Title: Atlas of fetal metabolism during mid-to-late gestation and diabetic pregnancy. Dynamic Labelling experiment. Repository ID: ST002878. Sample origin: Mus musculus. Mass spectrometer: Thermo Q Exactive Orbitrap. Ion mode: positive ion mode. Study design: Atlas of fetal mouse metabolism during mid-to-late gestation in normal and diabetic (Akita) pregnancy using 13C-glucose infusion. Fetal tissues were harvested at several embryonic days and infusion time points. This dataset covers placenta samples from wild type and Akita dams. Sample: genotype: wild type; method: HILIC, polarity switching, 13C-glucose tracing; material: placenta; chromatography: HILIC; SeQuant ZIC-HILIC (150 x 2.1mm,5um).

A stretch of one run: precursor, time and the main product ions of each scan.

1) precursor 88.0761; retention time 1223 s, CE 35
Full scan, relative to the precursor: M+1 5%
64.9487; 1 | 69.9066; 1 | 70.0658; 24 | 88.0762; 100

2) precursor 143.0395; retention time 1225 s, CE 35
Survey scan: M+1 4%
78.9974; 3 | 97.0080; 15 | 102.0133; 5 | 120.0238; 100 | 143.0396; 73

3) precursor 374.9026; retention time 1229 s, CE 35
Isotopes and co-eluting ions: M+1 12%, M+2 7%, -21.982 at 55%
91.2327; 42 | 91.2375; 48 | 134.4870; 39 | 142.2124; 41 | 196.1655; 38 | 206.5815; 38 | 296.4494; 41 | 338.8816; 100

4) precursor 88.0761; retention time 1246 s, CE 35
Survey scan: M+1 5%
70.0090; 2 | 70.0658; 25 | 88.0762; 100

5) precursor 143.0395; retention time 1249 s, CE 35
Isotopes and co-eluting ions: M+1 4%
78.9975; 3 | 97.0082; 15 | 102.0131; 6 | 120.0238; 100 | 143.0396; 72

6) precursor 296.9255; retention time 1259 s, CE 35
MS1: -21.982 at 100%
96.0352; 7 | 260.9037; 10 | 278.9155; 100 | 296.9269; 29

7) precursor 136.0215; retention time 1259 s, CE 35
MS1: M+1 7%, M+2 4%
52.9609; 3 | 55.0004; 3 | 136.0216; 100

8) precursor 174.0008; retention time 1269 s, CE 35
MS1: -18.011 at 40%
51.8787; 28 | 82.3866; 35 | 87.2694; 38 | 174.0011; 100

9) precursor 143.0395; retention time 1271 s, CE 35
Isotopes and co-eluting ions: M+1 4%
78.9977; 2 | 97.0081; 15 | 102.0133; 7 | 120.0238; 100 | 143.0397; 95

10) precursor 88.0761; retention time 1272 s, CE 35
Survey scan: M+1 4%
70.0658; 27 | 79.9088; 1 | 88.0762; 100

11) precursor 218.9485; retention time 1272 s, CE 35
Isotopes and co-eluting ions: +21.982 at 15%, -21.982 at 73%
53.9922; 15 | 177.0868; 19 | 218.9492; 100

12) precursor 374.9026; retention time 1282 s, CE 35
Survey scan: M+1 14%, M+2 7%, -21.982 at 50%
50.2399; 35 | 50.6452; 34 | 69.2029; 50 | 78.4503; 50 | 85.3002; 44 | 292.7143; 56 | 312.1077; 57 | 338.8815; 100

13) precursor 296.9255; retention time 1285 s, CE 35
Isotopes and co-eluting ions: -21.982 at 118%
53.2926; 6 | 72.8674; 7 | 77.7379; 7 | 91.2306; 7 | 93.6921; 8 | 264.5646; 8 | 278.9155; 100 | 291.2316; 9 |
296.9263; 30

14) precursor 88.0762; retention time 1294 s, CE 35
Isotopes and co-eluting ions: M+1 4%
67.0984; 1 | 68.0502; 2 | 70.0658; 27 | 88.0762; 100

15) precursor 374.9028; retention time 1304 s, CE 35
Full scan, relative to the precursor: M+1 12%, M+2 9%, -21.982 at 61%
60.5352; 51 | 63.6528; 61 | 65.7839; 48 | 71.2415; 44 | 91.2359; 93 | 137.7205; 52 | 142.4236; 63 | 167.7027; 56 |
182.4955; 53 | 231.0817; 64 | 338.8810; 100

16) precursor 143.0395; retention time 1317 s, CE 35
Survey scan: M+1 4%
97.0080; 14 | 102.0132; 6 | 120.0238; 100 | 143.0396; 95

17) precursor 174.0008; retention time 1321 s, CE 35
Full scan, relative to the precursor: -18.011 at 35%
51.5011; 20 | 52.2569; 16 | 63.6028; 17 | 82.0731; 20 | 129.3450; 19 | 174.0011; 100

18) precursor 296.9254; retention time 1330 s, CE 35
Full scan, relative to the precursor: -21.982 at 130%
94.0801; 6 | 166.0600; 7 | 194.0410; 8 | 278.9154; 100 | 296.9277; 29

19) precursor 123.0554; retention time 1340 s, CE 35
75.9197; 13 | 80.0502; 19 | 81.0704; 26 | 91.0268; 13 | 123.0558; 100

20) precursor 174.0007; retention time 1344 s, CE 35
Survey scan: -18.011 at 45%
54.0838; 15 | 61.0826; 18 | 117.1069; 19 | 125.8598; 21 | 166.9038; 22 | 174.0008; 100

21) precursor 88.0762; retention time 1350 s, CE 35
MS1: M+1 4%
51.9747; 1 | 70.0658; 23 | 81.9090; 1 | 88.0762; 100

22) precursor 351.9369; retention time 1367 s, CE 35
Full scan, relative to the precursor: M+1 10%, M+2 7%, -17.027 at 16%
68.7932; 69 | 69.8531; 65 | 118.8438; 78 | 167.3921; 73 | 316.9013; 100

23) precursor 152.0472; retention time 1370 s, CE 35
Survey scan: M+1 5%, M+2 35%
58.0659; 20 | 59.0737; 23 | 60.2331; 7 | 83.8400; 8 | 142.5581; 8 | 152.0474; 100

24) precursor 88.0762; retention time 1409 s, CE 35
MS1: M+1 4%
70.0658; 26 | 88.0762; 100

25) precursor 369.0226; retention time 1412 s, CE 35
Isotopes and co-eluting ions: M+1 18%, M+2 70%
96.9143; 3 | 136.8981; 3 | 137.9057; 8 | 154.0777; 51 | 196.9344; 13 | 214.9449; 16 | 232.9561; 6 | 255.9713; 14 |
272.9657; 4 | 274.9804; 14 | 288.2994; 2 | 316.0090; 10 | 324.3263; 19 | 369.0235; 100

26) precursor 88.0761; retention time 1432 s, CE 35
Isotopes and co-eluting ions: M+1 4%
70.0658; 25 | 88.0762; 100

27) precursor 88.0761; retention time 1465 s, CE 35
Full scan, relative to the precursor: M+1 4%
70.0658; 22 | 88.0762; 100

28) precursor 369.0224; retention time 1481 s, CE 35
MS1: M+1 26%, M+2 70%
72.9435; 3 | 84.0429; 3 | 102.8642; 3 | 136.8990; 4 | 137.9064; 11 | 154.0775; 52 | 179.1192; 4 | 196.9355; 7 |
214.9460; 15 | 232.9569; 9 | 255.9720; 13 | 272.9671; 5 | 274.9820; 14 | 279.0232; 4 | 310.2778; 4 | 313.9911; 6 |
316.0085; 13 | 324.3267; 11 | 369.0233; 100

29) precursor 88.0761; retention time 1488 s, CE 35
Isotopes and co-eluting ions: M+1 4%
70.0658; 29 | 88.0762; 100

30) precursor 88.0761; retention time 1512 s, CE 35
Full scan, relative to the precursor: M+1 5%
50.9378; 1 | 70.0658; 21 | 88.0763; 100

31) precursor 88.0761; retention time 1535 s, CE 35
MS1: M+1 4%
55.0028; 1 | 57.9706; 1 | 70.0658; 28 | 88.0762; 100

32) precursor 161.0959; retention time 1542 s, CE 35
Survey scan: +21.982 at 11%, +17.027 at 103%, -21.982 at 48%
50.1589; 44 | 57.1528; 40 | 59.4099; 53 | 62.0436; 48 | 66.1860; 40 | 73.5064; 51 | 83.8168; 46 | 91.9589; 55 |
103.0395; 100

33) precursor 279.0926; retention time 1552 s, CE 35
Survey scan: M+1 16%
73.9469; 3 | 149.0235; 21 | 219.0566; 29 | 258.0018; 3 | 279.0932; 100

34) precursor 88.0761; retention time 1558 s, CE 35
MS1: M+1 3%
51.8266; 1 | 52.5861; 1 | 70.0658; 27 | 75.6391; 1 | 77.1514; 1 | 88.0762; 100

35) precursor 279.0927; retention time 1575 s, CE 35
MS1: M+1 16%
137.1258; 4 | 149.0235; 14 | 216.8446; 4 | 219.0569; 40 | 279.0930; 100

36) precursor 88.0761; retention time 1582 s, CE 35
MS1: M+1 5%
65.9666; 1 | 70.0658; 25 | 88.0762; 100

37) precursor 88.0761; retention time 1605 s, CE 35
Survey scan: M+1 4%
70.0658; 23 | 88.0762; 100

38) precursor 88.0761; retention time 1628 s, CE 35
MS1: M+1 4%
70.0658; 28 | 88.0762; 100

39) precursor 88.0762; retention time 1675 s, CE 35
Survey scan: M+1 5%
59.0472; 1 | 70.0658; 25 | 74.8765; 1 | 88.0762; 100
